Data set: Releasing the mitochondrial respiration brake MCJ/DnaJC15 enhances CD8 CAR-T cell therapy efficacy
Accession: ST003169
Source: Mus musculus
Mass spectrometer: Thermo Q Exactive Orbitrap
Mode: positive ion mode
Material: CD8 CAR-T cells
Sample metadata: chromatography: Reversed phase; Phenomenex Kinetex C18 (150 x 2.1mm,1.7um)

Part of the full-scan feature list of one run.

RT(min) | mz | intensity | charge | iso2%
0.63 | 305.943 | 2.0e6 | - | -
0.63 | 346.912 | 1.9e6 | - | -
0.63 | 215.479 | 1.9e6 | - | -
0.63 | 279.980 | 1.6e6 | - | -
0.63 | 379.920 | 1.6e6 | - | -
0.63 | 480.891 | 1.5e6 | - | -
0.64 | 240.927 | 4.6e6 | - | -
0.64 | 161.006 | 1.9e6 | - | -
0.64 | 212.932 | 1.7e6 | - | -
0.64 | 284.935 | 6.8e6 | - | -
0.64 | 216.948 | 3.7e6 | - | -
0.64 | 256.941 | 3.6e6 | - | -
0.64 | 406.918 | 3.0e6 | - | -
0.64 | 206.964 | 2.9e6 | - | -
0.64 | 244.943 | 2.5e6 | - | -
0.64 | 272.938 | 2.0e6 | - | -
0.64 | 425.215 | 1.9e6 | 1 | -
0.64 | 312.930 | 1.6e6 | - | -
0.64 | 466.897 | 1.5e6 | - | -
0.65 | 196.961 | 3.1e7 | - | -
0.65 | 224.956 | 1.3e7 | - | -
0.65 | 168.966 | 1.2e7 | - | -
0.65 | 324.928 | 3.6e6 | - | -
0.65 | 352.923 | 3.3e6 | - | -
0.65 | 332.936 | 3.1e6 | - | -
0.65 | 304.941 | 2.7e6 | - | -
0.65 | 382.887 | 1.6e6 | - | -
0.65 | 322.907 | 1.4e6 | - | -
0.65 | 226.951 | 3.1e7 | 1 | -
0.65 | 90.977 | 1.8e7 | - | -
0.65 | 158.964 | 9.1e6 | - | -
0.65 | 362.926 | 4.6e6 | - | -
0.65 | 430.914 | 3.3e6 | - | -
0.66 | 351.057 | 5.6e6 | 1 | -
0.66 | 218.920 | 5.0e6 | - | -
0.66 | 352.898 | 4.1e6 | - | -
0.66 | 420.885 | 3.7e6 | - | -
0.66 | 419.045 | 2.7e6 | - | -
0.66 | 242.925 | 2.5e6 | - | -
0.66 | 294.939 | 2.4e6 | - | -
0.66 | 488.873 | 2.4e6 | - | -
0.66 | 219.083 | 2.0e6 | - | -
0.66 | 410.856 | 1.8e6 | - | -
0.66 | 478.844 | 1.6e6 | - | -
0.66 | 232.897 | 1.5e6 | - | -
0.66 | 283.070 | 1.7e7 | 1 | 4
0.66 | 104.107 | 1.3e7 | 1 | -
0.66 | 175.119 | 6.5e6 | 1 | -
0.66 | 80.948 | 3.5e6 | - | -
0.66 | 280.092 | 2.1e6 | - | -
0.66 | 299.044 | 1.8e6 | - | -
0.66 | 206.894 | 1.6e6 | - | -
0.66 | 261.088 | 2.8e7 | 1 | 4
0.66 | 203.053 | 8.6e6 | 1 | -
0.66 | 341.029 | 2.2e6 | - | -
0.67 | 239.106 | 6.0e7 | 1 | 4
0.67 | 218.114 | 1.4e7 | 1 | -
0.67 | 104.107 | 1.3e7 | 1 | -
0.67 | 477.205 | 9.0e6 | - | -
0.67 | 207.985 | 8.4e6 | 1 | -
0.67 | 298.154 | 6.8e6 | - | -
0.67 | 499.187 | 4.6e6 | - | -
0.67 | 277.062 | 2.6e6 | - | -
0.67 | 179.990 | 2.5e6 | - | -
0.67 | 359.052 | 1.6e6 | - | -
0.67 | 456.212 | 1.5e6 | - | -
0.67 | 147.076 | 9.1e6 | 1 | -
0.67 | 198.001 | 6.1e6 | - | -
0.67 | 257.968 | 5.0e6 | - | -
0.67 | 240.096 | 4.9e6 | - | -
0.67 | 162.112 | 4.5e6 | 1 | -
0.67 | 148.060 | 4.0e6 | 1 | -
0.67 | 114.066 | 3.0e6 | 1 | -
0.67 | 130.050 | 2.4e6 | - | -
0.68 | 118.086 | 4.9e6 | 1 | -
0.68 | 132.077 | 4.4e6 | 1 | -
0.68 | 116.071 | 5.4e6 | - | -
0.69 | 116.071 | 7.3e6 | 1 | -
0.69 | 98.984 | 3.0e6 | - | -
0.71 | 98.984 | 2.8e6 | - | -
0.75 | 130.008 | 2.7e6 | - | -
0.75 | 143.040 | 2.1e6 | - | -
0.75 | 118.086 | 1.8e6 | - | -
0.77 | 98.512 | 1.8e6 | - | -
0.78 | 130.008 | 3.7e6 | - | -
0.78 | 89.507 | 2.0e6 | - | -
0.79 | 98.512 | 2.4e6 | - | -
0.79 | 118.086 | 2.2e6 | 1 | -
0.81 | 143.040 | 4.1e6 | - | -
0.81 | 98.512 | 2.9e6 | - | -
0.81 | 120.024 | 2.2e6 | - | -
0.81 | 176.013 | 2.6e6 | - | -
0.82 | 81.521 | 1.8e6 | - | -
0.82 | 130.008 | 4.8e6 | - | -
0.82 | 98.512 | 3.3e6 | - | -
0.82 | 145.035 | 1.5e6 | 1 | -
0.84 | 90.526 | 2.7e6 | - | -
0.86 | 98.512 | 3.5e6 | - | -
0.87 | 89.507 | 3.4e6 | - | -
0.87 | 81.521 | 2.2e6 | - | -
0.88 | 158.961 | 3.4e6 | 1 | -
0.88 | 90.526 | 3.0e6 | - | -
0.88 | 204.123 | 4.5e6 | 1 | 1
0.88 | 98.512 | 3.6e6 | - | -
0.89 | 102.128 | 1.8e6 | 1 | -
0.90 | 308.091 | 2.3e7 | 1 | 4
0.90 | 130.050 | 1.5e6 | - | -
0.90 | 307.083 | 2.4e7 | 2 | -
0.90 | 150.058 | 9.4e6 | 1 | 4
0.90 | 205.029 | 2.9e6 | - | -
0.90 | 170.081 | 2.4e6 | - | -
0.90 | 123.055 | 2.4e6 | - | -
0.90 | 174.034 | 1.9e6 | - | -
0.90 | 202.029 | 1.8e6 | 1 | -
0.90 | 139.050 | 1.7e6 | - | -
0.91 | 182.081 | 1.1e7 | 1 | -
0.91 | 165.055 | 1.8e6 | 1 | -
0.91 | 206.048 | 1.7e6 | - | -
0.92 | 130.008 | 3.3e6 | - | -
0.92 | 89.507 | 3.3e6 | - | -
0.93 | 81.521 | 2.4e6 | - | -
0.95 | 158.961 | 3.3e6 | - | -
0.95 | 89.507 | 4.0e6 | - | -
0.95 | 90.526 | 3.1e6 | - | -
0.96 | 132.102 | 2.1e7 | 1 | -
0.97 | 133.105 | 1.4e6 | 1 | -
0.97 | 98.512 | 3.6e6 | - | -
0.98 | 86.097 | 3.8e6 | - | -
1.02 | 132.102 | 2.6e7 | 1 | -
1.03 | 86.097 | 3.9e6 | 1 | -
1.05 | 90.526 | 3.4e6 | - | -
1.06 | 89.507 | 4.2e6 | - | -
1.07 | 81.521 | 2.7e6 | - | -
1.08 | 89.507 | 4.0e6 | - | -
1.09 | 110.020 | 1.7e6 | - | -
1.09 | 89.507 | 4.2e6 | - | -
1.09 | 98.512 | 4.0e6 | - | -
1.10 | 173.078 | 3.2e6 | 1 | -
1.11 | 81.521 | 2.8e6 | - | -
1.11 | 98.512 | 4.1e6 | - | -
1.12 | 81.521 | 2.7e6 | - | -
1.12 | 110.020 | 1.7e6 | - | -
1.13 | 90.526 | 3.5e6 | - | -
1.15 | 110.020 | 1.7e6 | - | -
1.16 | 89.507 | 4.2e6 | - | -
1.16 | 81.521 | 2.8e6 | - | -
1.17 | 89.507 | 4.4e6 | - | -
1.17 | 98.512 | 4.0e6 | - | -
1.17 | 90.526 | 3.2e6 | - | -
1.18 | 110.020 | 1.8e6 | - | -
1.19 | 98.512 | 4.2e6 | - | -
1.20 | 89.507 | 4.3e6 | - | -
1.21 | 90.526 | 3.3e6 | - | -
1.22 | 89.507 | 4.2e6 | - | -
1.22 | 81.521 | 2.6e6 | - | -
1.24 | 90.526 | 3.2e6 | - | -
1.25 | 98.512 | 4.1e6 | - | -
1.25 | 81.521 | 2.7e6 | - | -
1.27 | 90.526 | 3.4e6 | - | -
1.29 | 89.507 | 4.1e6 | - | -
1.29 | 81.521 | 2.5e6 | - | -
1.30 | 81.521 | 2.7e6 | - | -
1.30 | 89.507 | 4.2e6 | - | -
1.31 | 98.512 | 3.8e6 | - | -
1.31 | 81.521 | 2.6e6 | - | -
1.32 | 81.521 | 2.7e6 | - | -
1.34 | 89.507 | 4.4e6 | - | -
1.34 | 90.526 | 3.3e6 | - | -
1.35 | 98.512 | 3.9e6 | - | -
1.36 | 98.512 | 4.0e6 | - | -
1.37 | 158.003 | 7.8e6 | - | -
1.37 | 89.507 | 4.2e6 | - | -
1.38 | 89.507 | 4.1e6 | - | -
1.39 | 98.512 | 4.1e6 | - | -
1.39 | 81.521 | 2.7e6 | - | -
1.39 | 110.020 | 1.5e6 | - | -
1.39 | 89.507 | 4.2e6 | - | -
1.40 | 90.526 | 3.4e6 | - | -
1.41 | 89.507 | 4.1e6 | - | -
1.41 | 81.521 | 2.7e6 | - | -
1.42 | 166.086 | 7.0e6 | 1 | -
1.43 | 89.507 | 3.7e6 | - | -
1.43 | 158.961 | 2.8e6 | - | -
1.43 | 81.521 | 2.6e6 | - | -
1.44 | 89.507 | 3.9e6 | - | -
1.46 | 89.507 | 3.5e6 | - | -
1.46 | 90.526 | 3.2e6 | - | -
1.47 | 98.512 | 3.2e6 | - | -
1.48 | 90.526 | 3.2e6 | - | -
1.50 | 89.507 | 2.8e6 | - | -
1.50 | 81.521 | 2.6e6 | - | -
1.51 | 90.526 | 3.2e6 | - | -
1.53 | 98.512 | 2.4e6 | - | -
1.55 | 81.521 | 2.3e6 | - | -
1.56 | 90.526 | 3.0e6 | - | -
1.61 | 90.526 | 2.9e6 | - | -
1.61 | 89.507 | 1.9e6 | - | -
1.69 | 217.105 | 2.8e6 | 1 | 1
1.69 | 195.123 | 1.8e6 | 1 | 1
1.70 | 90.526 | 2.5e6 | - | -
1.70 | 98.512 | 1.7e6 | - | -
1.70 | 111.020 | 1.5e6 | - | -
1.73 | 90.526 | 2.2e6 | - | -
1.74 | 81.521 | 2.0e6 | - | -
1.74 | 98.512 | 1.9e6 | - | -
1.74 | 709.935 | 1.7e6 | - | -
1.74 | 710.078 | 1.6e6 | - | -
1.75 | 157.084 | 4.2e6 | 1 | -
1.75 | 239.149 | 3.6e6 | 1 | -
1.75 | 261.131 | 1.9e6 | 1 | -
1.76 | 111.020 | 3.1e6 | - | -
1.76 | 205.097 | 3.9e6 | 1 | -
1.76 | 188.071 | 2.8e6 | 1 | -
1.78 | 262.111 | 1.4e6 | 1 | 3
1.79 | 130.159 | 3.4e6 | 1 | -
1.80 | 335.106 | 1.6e7 | 1 | 4
1.80 | 276.126 | 2.3e6 | 1 | 4
1.82 | 111.020 | 7.5e6 | - | -
1.82 | 215.125 | 3.5e6 | 1 | -
1.82 | 99.512 | 2.4e6 | - | -
1.82 | 110.020 | 3.6e6 | - | -
1.82 | 170.118 | 2.1e6 | 1 | -
1.82 | 210.110 | 1.8e6 | 1 | -
1.83 | 102.034 | 2.3e6 | - | -
1.83 | 112.018 | 3.3e6 | - | -
1.83 | 89.507 | 3.1e6 | - | -
1.85 | 90.507 | 1.7e6 | - | -
1.85 | 240.181 | 2.8e6 | 1 | -
1.86 | 111.020 | 9.7e6 | - | -
1.87 | 353.117 | 8.7e6 | 1 | 4
1.87 | 112.018 | 3.9e6 | - | -
1.87 | 89.507 | 3.4e6 | - | -
1.87 | 90.507 | 1.7e6 | - | -
1.88 | 273.167 | 3.2e6 | 1 | -
1.88 | 251.185 | 2.6e6 | 1 | -
1.88 | 110.020 | 5.9e6 | - | -
1.89 | 111.020 | 9.7e6 | 1 | -
1.89 | 98.512 | 2.9e6 | - | -
1.89 | 403.233 | 2.2e6 | 1 | -
1.92 | 110.020 | 6.2e6 | 1 | -
1.92 | 309.227 | 1.4e6 | 1 | 5
1.95 | 89.507 | 3.0e6 | - | -
1.95 | 233.078 | 1.9e6 | 1 | -
1.96 | 335.106 | 6.3e6 | 1 | 4
1.96 | 160.043 | 3.3e6 | 1 | 5
1.96 | 176.071 | 2.1e6 | 1 | -
1.98 | 226.180 | 1.7e6 | 1 | -
1.98 | 244.191 | 1.5e6 | 1 | -
1.98 | 274.274 | 5.2e6 | 1 | -
1.99 | 110.020 | 6.0e6 | - | -
2.02 | 343.295 | 3.0e6 | 1 | -
2.04 | 331.248 | 3.2e6 | 1 | -
2.04 | 277.128 | 1.5e6 | 1 | -
2.04 | 703.575 | 3.1e6 | 1 | 8
2.04 | 756.554 | 2.2e6 | 1 | -
2.04 | 230.248 | 1.6e6 | 1 | -
2.04 | 786.602 | 1.5e6 | 1 | -
2.04 | 299.110 | 1.4e6 | 1 | -
2.05 | 782.570 | 3.3e7 | 1 | 14
2.05 | 806.570 | 7.8e6 | 1 | -
2.05 | 758.570 | 4.8e6 | 1 | -
2.05 | 768.555 | 2.4e6 | 1 | -
2.05 | 760.586 | 2.1e6 | 1 | 13
2.05 | 86.953 | 1.7e6 | - | -
2.07 | 261.110 | 2.0e6 | 1 | -
2.08 | 110.020 | 5.1e6 | - | -
2.08 | 228.196 | 2.1e6 | 1 | -
2.09 | 302.305 | 1.5e6 | 1 | -
2.11 | 331.248 | 2.2e6 | 1 | -
2.12 | 110.020 | 4.9e6 | - | -
2.14 | 327.008 | 2.9e6 | 1 | 99
2.15 | 393.286 | 3.2e7 | 1 | 3
2.15 | 376.260 | 1.2e7 | 1 | 2
2.15 | 398.241 | 5.5e6 | 1 | 2
2.15 | 158.154 | 2.2e6 | 1 | -
2.16 | 421.317 | 6.5e6 | 1 | 3
2.16 | 110.020 | 4.1e6 | - | -
2.16 | 86.953 | 1.5e6 | - | -
2.21 | 304.300 | 3.4e6 | 1 | 3
2.22 | 110.020 | 4.4e6 | - | -
2.25 | 89.507 | 2.0e6 | - | -
2.26 | 110.020 | 6.0e6 | - | -
2.28 | 110.020 | 7.3e6 | - | -
2.28 | 89.507 | 2.8e6 | - | -
2.29 | 81.045 | 2.1e6 | - | -
2.31 | 89.507 | 2.9e6 | - | -
2.31 | 81.045 | 1.9e6 | - | -
2.32 | 98.512 | 1.7e6 | - | -
2.32 | 110.020 | 7.7e6 | - | -
2.32 | 81.045 | 2.0e6 | - | -
2.34 | 81.045 | 1.9e6 | - | -
2.35 | 267.172 | 2.4e6 | 1 | -
2.35 | 74.096 | 1.5e6 | - | -
2.36 | 200.201 | 1.4e6 | 1 | -
2.37 | 89.507 | 2.1e6 | - | -
2.39 | 399.251 | 5.4e6 | 1 | -
2.39 | 81.045 | 2.2e6 | - | -
2.40 | 81.045 | 1.9e6 | - | -
2.43 | 279.159 | 2.8e6 | 1 | 1
2.46 | 110.020 | 3.3e6 | - | -
2.48 | 74.096 | 1.4e6 | - | -
2.51 | 81.045 | 2.3e6 | - | -
2.56 | 74.096 | 1.5e6 | - | -
2.56 | 110.020 | 3.4e6 | - | -
2.58 | 110.020 | 3.2e6 | - | -
2.61 | 110.020 | 2.6e6 | - | -
2.61 | 74.096 | 1.6e6 | - | -
2.65 | 81.045 | 2.6e6 | - | -
2.65 | 556.442 | 1.4e6 | 1 | 6
2.66 | 512.416 | 1.5e6 | 1 | 5
2.67 | 468.390 | 1.6e6 | 1 | 4
2.73 | 74.096 | 1.4e6 | - | -
2.74 | 81.045 | 2.4e6 | - | -
2.79 | 81.045 | 2.3e6 | - | -
2.80 | 81.045 | 2.3e6 | - | -
2.82 | 81.045 | 2.3e6 | - | -
2.83 | 74.096 | 1.5e6 | - | -
2.84 | 74.096 | 1.4e6 | - | -
2.85 | 110.020 | 1.4e6 | - | -
2.86 | 81.045 | 2.2e6 | - | -
2.86 | 74.096 | 1.5e6 | - | -
2.88 | 74.096 | 1.4e6 | - | -
2.92 | 81.045 | 2.3e6 | - | -
2.97 | 81.045 | 2.3e6 | - | -
2.97 | 81.045 | 2.1e6 | - | -
2.98 | 81.045 | 2.3e6 | - | -
3.03 | 81.045 | 2.1e6 | 1 | -
3.07 | 81.045 | 2.2e6 | - | -
3.15 | 81.045 | 2.3e6 | - | -
3.16 | 81.045 | 2.0e6 | - | -
3.17 | 81.045 | 2.0e6 | - | -
3.23 | 81.045 | 2.2e6 | - | -
3.28 | 81.045 | 2.0e6 | - | -
3.29 | 81.045 | 2.1e6 | - | -
3.31 | 81.045 | 2.2e6 | - | -
3.35 | 81.045 | 2.5e6 | - | -
3.36 | 81.045 | 1.8e6 | - | -
3.41 | 81.045 | 2.2e6 | - | -
3.43 | 81.045 | 2.0e6 | - | -
3.44 | 81.045 | 2.0e6 | - | -
3.47 | 81.045 | 2.0e6 | - | -
3.47 | 81.045 | 2.1e6 | - | -
3.50 | 81.045 | 2.3e6 | - | -
3.56 | 81.045 | 1.9e6 | - | -
3.62 | 81.045 | 2.1e6 | - | -
3.64 | 81.045 | 2.0e6 | - | -
3.67 | 81.045 | 2.1e6 | - | -
3.68 | 81.045 | 1.9e6 | - | -
3.69 | 81.045 | 2.0e6 | - | -
3.70 | 81.045 | 2.0e6 | - | -
3.74 | 81.045 | 2.1e6 | - | -
3.75 | 81.045 | 1.8e6 | - | -
3.77 | 804.552 | 8.9e6 | 1 | -
3.77 | 144.982 | 4.0e6 | 1 | 70
3.77 | 226.951 | 2.6e6 | 1 | -
3.77 | 806.571 | 2.3e6 | 1 | -
3.77 | 74.096 | 1.7e6 | - | -
3.77 | 872.539 | 1.4e6 | 1 | 14
3.78 | 782.570 | 3.2e7 | 1 | 14
3.78 | 758.570 | 3.7e6 | 1 | -
3.78 | 808.586 | 3.2e6 | 1 | 17
3.78 | 86.953 | 1.6e6 | - | -
3.78 | 760.586 | 1.6e6 | 1 | 12
3.78 | 703.575 | 1.5e6 | 1 | 8
3.78 | 102.128 | 1.5e6 | - | -
3.78 | 118.086 | 1.7e6 | - | -
3.79 | 98.512 | 5.1e6 | - | -
3.79 | 223.988 | 3.0e6 | 1 | -
3.79 | 81.521 | 7.9e6 | - | -
3.79 | 165.991 | 5.8e6 | 1 | 33
3.79 | 111.020 | 2.2e8 | 1 | 6
3.79 | 89.507 | 5.3e7 | - | -
3.79 | 184.986 | 4.9e7 | 1 | 39
3.79 | 90.507 | 3.9e7 | - | -
3.79 | 131.534 | 3.1e7 | - | -
3.79 | 99.512 | 2.5e7 | - | -
3.79 | 111.522 | 1.9e7 | - | -
3.79 | 139.988 | 1.9e7 | 1 | 41
3.79 | 91.505 | 1.6e7 | - | -
3.79 | 94.045 | 1.3e7 | - | -
3.79 | 207.018 | 1.3e7 | 1 | 36
3.79 | 132.531 | 1.1e7 | - | -
3.79 | 100.510 | 9.5e6 | - | -
3.79 | 112.520 | 7.1e6 | - | -
3.79 | 111.519 | 7.0e6 | - | -
3.79 | 156.991 | 5.1e6 | 1 | 40
3.79 | 140.996 | 4.7e6 | 1 | 36
3.79 | 112.518 | 3.9e6 | - | -
3.79 | 115.964 | 3.8e6 | - | -
3.79 | 132.035 | 3.0e6 | - | -
3.79 | 188.979 | 3.0e6 | - | -
3.79 | 226.012 | 2.7e6 | 1 | 49
3.79 | 82.537 | 2.4e6 | - | -
3.79 | 91.009 | 1.8e6 | - | -
3.79 | 184.002 | 1.8e6 | - | -
3.79 | 151.035 | 1.8e6 | 1 | 16
3.79 | 330.916 | 1.8e6 | - | -
3.79 | 133.530 | 1.7e6 | - | -
3.79 | 145.954 | 1.7e6 | - | -
3.79 | 289.889 | 1.6e6 | - | -
